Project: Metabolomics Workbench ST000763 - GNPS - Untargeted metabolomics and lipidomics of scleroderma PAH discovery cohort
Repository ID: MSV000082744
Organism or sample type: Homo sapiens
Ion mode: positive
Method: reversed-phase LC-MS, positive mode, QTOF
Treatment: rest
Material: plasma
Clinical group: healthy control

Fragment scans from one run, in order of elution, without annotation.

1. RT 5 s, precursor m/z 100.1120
55.0550 100
100.1093 93
83.0837 83
53.0397 4

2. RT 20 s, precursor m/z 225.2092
102.1282 100
207.0446 37
225.2064 32
151.0543 23
88.1142 20
179.0489 9
141.0618 8
179.1032 7
60.0828 7
183.1147 6

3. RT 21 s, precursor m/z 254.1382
219.0918 100
191.0958 83
112.8892 45
145.0957 36
156.0347 34
163.0695 34
117.0629 13
107.0480 13
173.0883 12
237.1057 8

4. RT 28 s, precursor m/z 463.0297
283.0499 100
463.0309 39
343.0611 17
235.1433 17
403.0751 15
365.0546 12
380.2040 11
152.0709 11
178.0870 9
406.2205 9

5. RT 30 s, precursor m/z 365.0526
283.0498 100
305.1062 70
365.0525 33
245.0853 21
267.0757 10
215.0745 2
98.9751 2
199.0781 2
348.0175 2
201.0954 2

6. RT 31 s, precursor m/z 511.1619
511.1634 100
283.0499 71
451.2160 55
267.0760 13
453.1655 8
245.0868 6
97.0766 3
437.1929 3
305.1138 2
305.0970 2

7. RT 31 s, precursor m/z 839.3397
453.1657 100
425.1352 40
839.3367 12

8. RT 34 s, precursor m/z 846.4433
415.2100 100
432.2366 52
846.4374 17
281.1383 15
119.0858 14
135.0807 7
397.2007 5
295.1178 5
413.8933 2
147.0654 1

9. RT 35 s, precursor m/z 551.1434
453.1674 100
551.1394 15
137.0700 1
491.1167 1

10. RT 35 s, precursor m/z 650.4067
650.4028 100
219.1741 51
415.2107 32
454.1689 13
432.2422 12
453.1609 9
437.1962 8
236.1363 6
119.0842 6
236.1904 3

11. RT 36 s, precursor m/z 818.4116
415.2105 100
432.2378 54
818.4089 30
387.1796 27
404.2063 14
119.0863 11
281.1372 5
135.0798 3
267.1209 2
397.1986 2

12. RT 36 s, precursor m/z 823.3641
437.1914 100
823.3603 38
409.1595 22
453.1635 10
415.2083 2
454.1714 1

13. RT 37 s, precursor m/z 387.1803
387.1856 100
331.1305 48
105.0707 43
175.0160 18
121.0665 9
275.0690 6
267.1203 4
231.0778 3
133.0660 3
369.2117 2

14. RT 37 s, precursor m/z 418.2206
418.2183 100
119.0865 45
120.0890 42
121.0927 13
401.1878 6
136.0833 5
135.0791 4
122.0946 2
133.0669 2
249.1131 2

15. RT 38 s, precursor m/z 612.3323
198.1274 100
612.3293 82
552.1381 40
198.1589 7
551.1282 7
454.1766 6
415.2058 5
91.0543 4
181.1030 4
357.0665 2

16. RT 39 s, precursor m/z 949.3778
453.1660 100
535.1638 45
949.3727 38
889.3412 19
475.1506 5
867.3644 4
437.1862 3
535.2975 2
535.1089 2
867.4057 1

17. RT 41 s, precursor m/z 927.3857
513.1795 100
927.3821 55
867.3570 31
453.1607 16
513.1233 3
437.1934 2
455.1672 1
454.1721 1
379.1102 1

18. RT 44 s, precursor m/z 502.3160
502.3113 100
88.1138 98
415.2105 11
119.0858 5
88.0761 4
500.7209 1
281.1400 1
135.0795 1
467.3708 1

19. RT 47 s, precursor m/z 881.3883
467.1819 100
453.1660 18
881.3862 18

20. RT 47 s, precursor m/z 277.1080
277.1106 100
157.0179 73
133.0683 64
98.9762 38
158.0141 19
85.0661 13
217.0772 12
158.9953 12
151.0738 11
98.9875 11

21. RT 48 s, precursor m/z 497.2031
437.1906 100
497.2045 86
100.1127 25
363.1277 20
101.1094 17
229.0564 16
438.1952 4
155.0155 4
119.0863 4
83.0886 3

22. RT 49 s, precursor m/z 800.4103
415.2106 100
369.1811 64
386.2087 36
800.4117 30
432.2357 26
313.1205 13
119.0855 9
281.1384 6
135.0814 3
397.1993 3

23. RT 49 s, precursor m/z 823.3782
437.1924 100
823.3762 64
409.1711 35
455.1670 13
453.1674 12
438.1956 8
454.1685 8
408.1861 6
439.1965 5
407.1839 3

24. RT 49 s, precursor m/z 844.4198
415.2095 100
413.1940 77
844.4250 66
430.2210 36
279.1219 27
432.2377 24
460.2662 12
119.0846 11
263.1246 8
437.1910 7

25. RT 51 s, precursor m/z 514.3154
514.3142 100
100.1134 58
415.2116 50
119.0864 24
135.0807 6
83.0869 5
281.1386 5
454.1596 2
55.0573 2
497.3727 2

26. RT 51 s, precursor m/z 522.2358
449.1492 100
393.0862 42
522.2405 22
505.2125 11
337.0243 10
260.9934 6
466.1726 3
437.1943 2
385.1608 1
265.1078 1

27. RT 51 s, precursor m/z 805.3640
437.1928 100
805.3697 38
391.1730 13
421.2171 4
407.1819 2
391.2138 2
435.1688 1
453.1747 1

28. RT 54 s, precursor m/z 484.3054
484.3053 100
88.1136 39
100.1133 11
431.3517 10
467.3719 8
449.3620 8
403.3565 6
413.3398 5
251.1299 3
133.0635 3

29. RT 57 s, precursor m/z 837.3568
453.1668 100
423.1566 92
495.2130 45
837.3661 39
438.1990 5
423.2107 4
422.2030 4
437.1975 3
421.1956 3
439.1920 3

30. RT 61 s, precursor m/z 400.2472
88.1134 100
400.2481 59
233.1165 16
133.0644 12
187.1113 11
88.0761 8
159.1163 5
383.1816 5
119.0854 4
337.1814 3

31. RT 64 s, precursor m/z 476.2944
335.2562 100
458.2770 31
459.2716 30
441.2449 27
185.0952 25
458.3417 21
263.1241 20
393.2322 20
363.1622 16
133.0669 15

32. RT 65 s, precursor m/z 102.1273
102.1295 100
60.0477 78
60.0846 23
74.0988 2
58.0677 2
57.0725 1
59.9013 1

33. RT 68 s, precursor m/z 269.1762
100.9890 100
98.9850 99
269.1756 66
213.1139 29
157.0512 28
212.1112 15
156.0515 12
155.0480 7
80.9750 7
143.1534 6

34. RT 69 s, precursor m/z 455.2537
455.2535 100
59.0631 46
419.3506 5
119.0840 4
401.3377 3
395.2012 2
391.3524 2
356.2275 1
437.3467 1
355.2335 1

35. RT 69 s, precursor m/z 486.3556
486.3550 100
88.1131 59
399.2511 12
415.3549 4
433.3661 3
469.3835 2
299.1623 2
451.3804 2
405.3689 1
451.3617 1

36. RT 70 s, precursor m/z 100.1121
55.0574 100
100.1144 84
83.0880 76
53.0413 3

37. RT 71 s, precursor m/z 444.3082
399.2504 100
299.1626 20
444.3085 20
199.0729 16
101.0968 2
427.3047 2
399.2068 2
427.2193 1
225.0885 1
315.1820 1

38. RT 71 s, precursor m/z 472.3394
455.2422 100
472.3406 95
119.0857 37
455.3732 36
74.0977 23
399.2529 22
395.3520 19
419.3506 17
391.3545 17
401.3377 11

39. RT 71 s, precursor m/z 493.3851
493.3841 100
475.3807 38
457.3643 20
439.3635 12
364.1715 11
321.0323 9
476.2834 8
333.2763 8
429.3676 7
420.2263 4

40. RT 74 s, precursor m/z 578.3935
520.3383 100
578.3901 16
184.0726 14
502.3281 6
451.1633 2
561.2735 2
104.1071 2

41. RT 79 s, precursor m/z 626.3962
626.3995 100
568.3376 54
461.2007 20
113.0947 19
591.4600 12
573.4402 11
609.4713 10
544.3204 10
564.3104 8
609.2633 7

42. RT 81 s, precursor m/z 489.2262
489.2272 100
59.0633 24
472.2756 5
250.1171 3
416.2147 3
249.1121 3
133.0659 3
119.0858 2
431.1732 1
418.3814 1

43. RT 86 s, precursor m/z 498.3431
498.3470 100
184.0734 28
185.0763 13
186.0780 9
481.3757 6
480.3371 5
125.0006 1
100.1128 1
399.2533 1
327.2028 1

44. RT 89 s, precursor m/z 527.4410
527.4427 100
59.0632 21
184.0745 4
510.3310 4
219.1759 3
510.3755 3
386.2828 2
104.1085 2
518.3151 2
497.7569 2

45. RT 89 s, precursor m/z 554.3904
496.3403 100
184.0734 18
554.3946 14
478.3295 7
104.1075 2

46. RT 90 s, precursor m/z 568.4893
509.2642 100
568.4951 43
100.1126 15
104.1082 8
469.3933 5
146.9826 4
508.3378 4
363.2923 3
371.2297 2
433.3709 2

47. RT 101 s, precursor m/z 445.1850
445.1898 100
389.1283 21
223.0517 8
333.0658 8
279.1111 5
335.1721 4
271.2057 3
325.2213 2
239.0542 2
297.1333 2

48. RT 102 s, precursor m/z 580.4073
522.3559 100
580.3995 28
184.0728 11
504.3463 6
104.1078 2
539.1378 1

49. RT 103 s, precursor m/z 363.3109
195.1235 100
280.2024 42
242.9797 33
302.0135 31
285.1762 27
151.0945 19
59.0653 19
89.0609 18
133.0841 13
346.0230 13

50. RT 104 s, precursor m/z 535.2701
535.2688 100
59.0634 19
255.1581 6
419.2327 3
518.2546 2
517.3796 2
477.2097 1
476.2254 1
104.1082 1
414.9480 1

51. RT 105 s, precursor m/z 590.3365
435.1679 100
590.3363 84
491.2313 42
229.0017 24
183.0390 8
379.1060 8
100.1119 4
165.0305 3
510.4358 2
339.2546 2

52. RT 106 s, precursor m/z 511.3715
184.0728 100
185.0754 28
493.3469 11
124.9982 4
236.1502 4
332.1489 4
466.2216 3
235.1471 3
86.0975 2
331.1406 2

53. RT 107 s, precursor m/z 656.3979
656.3980 100
557.2932 11
596.2776 6
597.3157 4
639.2817 4
421.2074 4
639.4426 4
100.1126 3
119.0839 3
621.4394 3

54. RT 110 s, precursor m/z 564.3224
564.3206 100
340.2546 35
235.1481 34
339.2497 26
331.1444 20
465.2177 15
100.1128 11
237.1634 8
547.2711 8
313.1360 6

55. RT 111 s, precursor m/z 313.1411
149.0227 100
91.0559 78
313.1420 60
220.1240 43
205.0854 38
235.1488 32
239.0719 12
296.1324 9
296.1585 6
211.1036 5

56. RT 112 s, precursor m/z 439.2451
319.1944 100
439.2502 73
379.2175 17
263.1289 7
135.0803 7
207.1021 6
320.2009 3
133.0638 3
379.2502 3
305.1757 3

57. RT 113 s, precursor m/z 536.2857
435.1690 100
229.0013 27
491.2305 26
536.2903 21
183.0414 9
519.4009 8
379.1065 8
501.3917 7
165.0304 5
417.1560 2

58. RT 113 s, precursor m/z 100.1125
55.0574 100
100.1142 79
83.0876 77
53.0426 6
58.0657 2
53.0079 1

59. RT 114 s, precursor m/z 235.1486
220.1234 100
205.1020 28
189.0729 17
179.1070 10
219.1218 10
218.1072 6
204.0937 5
203.0835 4
57.0741 4
161.0569 2

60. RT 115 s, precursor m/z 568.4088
510.3542 100
568.4088 13
184.0725 12
492.3416 7
104.1066 2
